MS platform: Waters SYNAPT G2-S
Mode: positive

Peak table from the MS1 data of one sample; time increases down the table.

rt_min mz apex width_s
1.69 391.197 4.5e2 12
1.72 409.133 5.4e3 8
1.72 387.151 2.9e3 8
1.72 212.103 2.2e3 12
1.72 262.888 1.5e3 38
1.72 285.106 1.1e3 7
1.72 273.089 1.0e3 7
1.72 431.117 5.2e2 6
1.72 441.157 4.9e2 13
1.74 213.078 1.7e3 8
1.74 265.085 1.1e3 9
1.74 384.138 1.1e3 9
1.74 529.083 8.6e2 6
1.74 287.067 8.1e2 7
1.74 317.219 7.3e2 9
1.74 194.121 5.1e2 18
1.74 425.201 5.0e2 12
1.76 260.196 1.0e3 11
1.76 362.155 8.3e2 13
1.76 395.116 7.6e2 8
1.76 255.095 6.5e2 11
1.77 314.171 1.4e3 13
1.77 342.128 5.8e2 4
1.77 331.234 4.6e2 4
1.79 239.103 6.5e3 10
1.79 357.187 1.7e3 11
1.79 248.143 1.2e3 13
1.79 485.185 9.1e2 25
1.81 261.086 6.1e3 9
1.81 223.069 2.4e3 7
1.81 201.087 1.1e3 8
1.81 159.065 8.5e2 14
1.81 180.066 5.7e2 9
1.81 343.017 4.6e2 10
1.83 218.139 9.1e3 9
1.83 185.092 4.2e3 13
1.83 207.074 1.4e3 14
1.83 147.051 1.1e3 6
1.83 325.148 5.8e2 21
1.83 343.021 4.6e2 8
